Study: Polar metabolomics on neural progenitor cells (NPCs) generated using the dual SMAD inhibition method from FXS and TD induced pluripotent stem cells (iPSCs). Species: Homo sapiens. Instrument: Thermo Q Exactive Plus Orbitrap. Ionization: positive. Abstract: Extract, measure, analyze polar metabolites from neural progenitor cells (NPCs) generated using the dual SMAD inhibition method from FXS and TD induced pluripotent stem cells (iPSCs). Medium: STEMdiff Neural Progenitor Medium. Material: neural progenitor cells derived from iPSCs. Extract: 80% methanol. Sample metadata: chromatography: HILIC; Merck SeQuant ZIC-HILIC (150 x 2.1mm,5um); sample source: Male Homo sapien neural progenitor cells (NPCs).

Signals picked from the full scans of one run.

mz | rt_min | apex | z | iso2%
180.102 | 8.45 | 7.1e4 | - | -
82.014 | 8.45 | 7.0e4 | - | -
267.097 | 8.45 | 6.9e4 | - | -
361.172 | 8.47 | 1.9e5 | - | -
284.196 | 8.47 | 1.9e5 | - | -
263.074 | 8.47 | 1.7e5 | - | -
339.264 | 8.47 | 1.7e5 | - | -
172.112 | 8.47 | 1.3e5 | - | -
215.154 | 8.47 | 1.1e5 | - | -
136.076 | 8.47 | 8.9e4 | - | -
155.154 | 8.47 | 8.7e4 | - | -
94.066 | 8.47 | 6.7e4 | - | -
310.740 | 8.47 | 6.6e4 | - | -
142.134 | 8.47 | 6.1e4 | - | -
659.139 | 8.50 | 5.5e5 | 1 | -
386.068 | 8.50 | 3.2e5 | - | -
172.133 | 8.50 | 2.0e5 | - | -
681.120 | 8.50 | 1.8e5 | - | -
184.181 | 8.50 | 1.7e5 | - | -
109.076 | 8.50 | 1.5e5 | - | -
100.040 | 8.50 | 1.4e5 | - | -
368.028 | 8.50 | 1.1e5 | - | -
73.077 | 8.50 | 1.1e5 | - | -
108.056 | 8.50 | 8.9e4 | - | -
157.170 | 8.50 | 8.7e4 | - | -
398.232 | 8.50 | 8.6e4 | - | -
164.115 | 8.50 | 8.2e4 | - | -
142.086 | 8.50 | 7.4e4 | - | -
352.055 | 8.52 | 6.7e5 | - | -
233.059 | 8.52 | 6.2e5 | - | -
89.108 | 8.52 | 4.7e5 | - | -
519.179 | 8.52 | 4.4e5 | 1 | -
272.171 | 8.52 | 2.6e5 | - | -
162.022 | 8.52 | 2.2e5 | - | -
77.022 | 8.52 | 2.1e5 | - | -
568.185 | 8.52 | 1.8e5 | - | -
301.187 | 8.52 | 1.8e5 | - | -
408.050 | 8.52 | 1.8e5 | - | -
166.086 | 8.52 | 1.7e5 | - | -
75.056 | 8.52 | 1.3e5 | - | -
89.071 | 8.52 | 1.2e5 | - | -
142.032 | 8.52 | 1.1e5 | - | -
675.108 | 8.52 | 1.1e5 | - | -
178.107 | 8.52 | 1.1e5 | - | -
145.134 | 8.52 | 8.3e4 | - | -
173.165 | 8.52 | 8.0e4 | - | -
141.066 | 8.52 | 7.1e4 | - | -
125.107 | 8.52 | 6.8e4 | - | -
154.017 | 8.55 | 4.7e5 | - | -
244.165 | 8.55 | 3.9e5 | - | -
152.049 | 8.55 | 1.9e5 | - | -
76.022 | 8.55 | 1.9e5 | - | -
172.116 | 8.55 | 1.7e5 | - | -
157.074 | 8.55 | 1.6e5 | - | -
203.114 | 8.55 | 1.1e5 | - | -
147.168 | 8.55 | 1.0e5 | - | -
445.154 | 8.55 | 9.2e4 | - | -
178.035 | 8.55 | 7.8e4 | - | -
252.107 | 8.57 | 5.1e5 | - | -
227.114 | 8.57 | 3.2e5 | - | -
391.193 | 8.57 | 2.8e5 | - | -
477.113 | 8.57 | 2.6e5 | - | -
266.123 | 8.57 | 2.4e5 | - | -
384.114 | 8.57 | 2.3e5 | - | -
208.100 | 8.57 | 1.8e5 | - | -
245.113 | 8.57 | 1.6e5 | - | -
388.342 | 8.57 | 1.6e5 | - | -
372.151 | 8.57 | 1.5e5 | - | -
91.055 | 8.57 | 1.4e5 | - | -
160.097 | 8.57 | 1.1e5 | - | -
245.059 | 8.57 | 1.1e5 | - | -
172.169 | 8.57 | 1.0e5 | - | -
93.045 | 8.57 | 9.5e4 | - | -
333.177 | 8.59 | 6.2e5 | - | -
85.029 | 8.59 | 6.0e5 | - | -
317.083 | 8.59 | 5.1e5 | - | -
131.034 | 8.59 | 4.3e5 | - | -
192.024 | 8.59 | 4.3e5 | - | -
194.085 | 8.59 | 2.1e5 | - | -
147.188 | 8.59 | 1.8e5 | - | -
142.123 | 8.59 | 1.2e5 | - | -
238.045 | 8.62 | 6.5e5 | - | -
491.157 | 8.62 | 5.4e5 | - | -
340.028 | 8.62 | 4.7e5 | - | -
226.038 | 8.62 | 1.9e5 | - | -
148.940 | 8.62 | 1.8e5 | - | -
301.127 | 8.64 | 5.6e5 | - | -
284.032 | 8.64 | 4.2e5 | - | -
250.093 | 8.64 | 2.6e5 | - | -
228.232 | 8.64 | 2.4e5 | - | -
263.049 | 8.66 | 6.8e5 | - | -
421.111 | 8.66 | 6.2e5 | - | -
139.018 | 8.66 | 3.0e5 | - | -
353.096 | 8.66 | 2.2e5 | - | -
125.038 | 8.66 | 2.1e5 | - | -
166.026 | 8.69 | 5.1e5 | - | -
297.588 | 8.69 | 3.6e5 | - | -
561.193 | 8.73 | 4.5e5 | - | -
592.161 | 8.73 | 4.1e5 | - | -
184.682 | 8.73 | 3.6e5 | - | -
